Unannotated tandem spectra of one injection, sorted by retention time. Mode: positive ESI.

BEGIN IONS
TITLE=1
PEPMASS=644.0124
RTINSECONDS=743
117.962 14
138.033 13
166.083 15
224.888 12
281.889 11
312.010 13
405.034 17
485.776 11
534.902 14
644.012 100
END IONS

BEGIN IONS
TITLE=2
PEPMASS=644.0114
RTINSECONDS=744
115.967 14
135.975 13
188.906 11
206.935 14
240.816 12
304.798 13
386.257 13
460.693 11
535.924 13
644.002 100
END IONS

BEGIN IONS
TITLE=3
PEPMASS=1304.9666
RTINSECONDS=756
230.891 15
264.881 9
683.930 15
685.937 8
701.962 100
703.952 47
711.963 24
713.957 23
741.233 9
1304.967 26
END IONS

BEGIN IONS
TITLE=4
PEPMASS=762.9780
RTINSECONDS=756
539.975 15
540.015 37
602.030 36
677.972 100
678.956 24
695.972 77
705.979 21
721.949 64
722.958 16
739.949 44
END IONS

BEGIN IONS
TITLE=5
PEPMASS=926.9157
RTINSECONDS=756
190.874 15
232.924 24
244.870 18
246.865 100
248.894 18
259.890 26
260.893 27
264.870 26
278.898 16
282.880 19
END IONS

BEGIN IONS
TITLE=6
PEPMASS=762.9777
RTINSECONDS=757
214.917 15
602.015 26
602.047 20
656.832 12
677.972 100
678.960 20
695.973 30
721.962 60
722.963 24
739.965 25
END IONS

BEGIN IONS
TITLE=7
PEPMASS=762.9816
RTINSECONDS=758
602.021 19
675.961 20
677.962 100
678.969 22
694.000 19
695.975 68
705.986 20
721.951 28
739.958 32
747.563 15
END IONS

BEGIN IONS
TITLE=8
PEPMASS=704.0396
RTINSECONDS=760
292.943 11
364.723 12
441.141 11
510.232 11
527.661 11
574.951 14
622.028 16
640.510 14
644.020 100
645.012 14
END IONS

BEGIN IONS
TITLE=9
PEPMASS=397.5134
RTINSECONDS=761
115.959 100
115.988 16
131.977 22
133.972 54
247.999 17
295.978 23
298.975 16
318.976 29
325.996 16
331.949 16
END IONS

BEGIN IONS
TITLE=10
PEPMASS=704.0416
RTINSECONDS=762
168.000 16
258.829 21
276.820 17
296.875 17
415.856 19
482.160 14
493.226 15
622.031 29
641.374 26
644.006 100
END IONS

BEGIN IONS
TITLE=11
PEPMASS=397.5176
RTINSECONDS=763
113.964 21
115.960 100
131.976 18
133.971 22
294.979 13
296.007 9
298.976 11
331.950 15
353.959 11
393.958 11
END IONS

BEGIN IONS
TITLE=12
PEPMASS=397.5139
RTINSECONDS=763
113.966 29
115.961 100
133.970 60
154.983 13
177.977 15
258.920 15
265.963 25
286.970 33
317.998 23
373.956 18
END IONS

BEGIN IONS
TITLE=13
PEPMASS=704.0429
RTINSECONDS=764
296.960 8
318.788 12
531.596 8
540.016 18
571.284 9
622.031 9
644.007 100
644.989 10
645.045 10
648.683 9
END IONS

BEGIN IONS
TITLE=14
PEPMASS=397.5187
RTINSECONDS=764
113.964 34
115.957 69
133.970 100
267.001 24
298.884 22
299.835 22
316.986 29
328.984 23
353.968 25
373.964 41
END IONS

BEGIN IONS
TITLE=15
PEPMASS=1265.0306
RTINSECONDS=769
603.040 7
622.032 11
643.463 7
644.007 100
644.120 6
645.003 14
645.037 9
752.510 7
818.393 7
908.348 10
END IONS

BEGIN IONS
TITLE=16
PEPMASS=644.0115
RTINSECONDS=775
209.976 11
248.978 9
290.918 9
386.803 8
437.893 12
455.952 8
524.209 8
537.752 8
602.020 24
644.005 100
END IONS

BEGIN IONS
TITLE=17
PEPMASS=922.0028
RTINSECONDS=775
533.600 13
612.680 11
622.042 28
622.137 12
635.764 10
691.982 13
790.972 12
825.994 12
918.465 16
922.009 100
END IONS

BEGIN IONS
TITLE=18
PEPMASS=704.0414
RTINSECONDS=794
335.972 7
463.701 9
602.025 25
644.007 100
644.604 4
645.004 16
645.973 5
648.619 7
649.566 6
677.976 8
END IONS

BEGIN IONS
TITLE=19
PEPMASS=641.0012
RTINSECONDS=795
173.021 43
318.957 38
412.842 41
477.980 51
534.856 47
602.000 100
602.037 86
603.035 57
622.043 61
640.998 51
END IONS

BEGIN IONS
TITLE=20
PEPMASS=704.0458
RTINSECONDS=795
301.862 8
331.957 13
540.009 6
602.021 39
622.031 5
637.985 8
639.998 5
644.006 100
645.023 13
685.985 13
END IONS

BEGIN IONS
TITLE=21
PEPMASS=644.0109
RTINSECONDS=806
248.906 9
306.861 10
310.992 10
384.900 12
534.676 8
601.981 15
602.026 26
603.010 12
617.977 11
644.007 100
END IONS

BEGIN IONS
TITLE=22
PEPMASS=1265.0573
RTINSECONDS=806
561.754 16
589.955 9
592.222 15
644.009 100
644.076 17
645.014 14
649.672 12
790.754 8
1039.316 9
1070.008 8
END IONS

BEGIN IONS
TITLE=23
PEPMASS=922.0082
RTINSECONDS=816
226.957 13
290.051 9
564.728 5
631.598 9
644.018 13
650.634 6
680.663 7
747.639 6
877.343 7
922.009 100
END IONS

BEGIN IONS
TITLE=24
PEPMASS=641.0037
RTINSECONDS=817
125.985 30
298.989 24
356.294 22
359.235 27
416.947 15
498.935 19
510.754 19
538.011 29
602.043 100
602.926 19
END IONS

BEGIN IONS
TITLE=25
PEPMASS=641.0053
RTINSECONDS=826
125.992 42
338.059 25
429.018 38
488.701 25
519.911 32
541.749 34
561.997 31
602.020 100
603.020 27
638.994 28
END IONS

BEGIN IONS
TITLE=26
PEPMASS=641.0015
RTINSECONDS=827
239.098 17
290.004 19
393.966 22
410.216 23
510.857 20
511.428 37
532.866 15
549.785 15
558.571 22
602.028 100
END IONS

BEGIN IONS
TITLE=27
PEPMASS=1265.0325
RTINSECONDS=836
565.830 10
599.830 11
622.011 10
643.931 17
644.012 100
644.109 11
645.052 8
836.096 7
1085.478 11
1133.418 10
END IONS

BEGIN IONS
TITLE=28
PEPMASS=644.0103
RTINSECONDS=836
374.916 8
405.956 6
456.045 7
461.970 7
464.684 7
492.843 10
522.997 8
599.959 8
602.023 28
644.007 100
END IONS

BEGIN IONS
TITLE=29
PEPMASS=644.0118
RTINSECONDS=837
224.918 89
258.830 55
317.073 58
435.055 100
539.760 72
582.023 67
599.943 56
602.027 78
603.031 60
640.239 67
END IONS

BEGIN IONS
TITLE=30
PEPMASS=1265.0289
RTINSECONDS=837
622.022 23
622.573 6
644.006 100
645.017 17
645.082 6
664.195 8
809.597 8
1028.487 7
1080.750 7
1134.348 7
END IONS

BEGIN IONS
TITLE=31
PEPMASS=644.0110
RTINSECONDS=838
105.984 13
220.928 13
295.830 11
466.729 11
481.791 10
517.999 9
570.473 10
602.018 33
603.024 9
644.005 100
END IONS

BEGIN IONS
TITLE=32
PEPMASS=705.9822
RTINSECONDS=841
452.773 10
521.172 11
521.881 13
574.954 11
602.032 40
617.949 13
623.027 12
644.013 100
645.021 22
685.959 13
END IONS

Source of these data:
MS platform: maXis
This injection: run type: blank; method: C18 reversed phase, ESI positive, maXis Q-TOF
Project: Metabolomes from O. patagonica - V. mediterranei - V. coralliilyticus co-cultures
Tags: Coral, vibrio, Coral bleaching
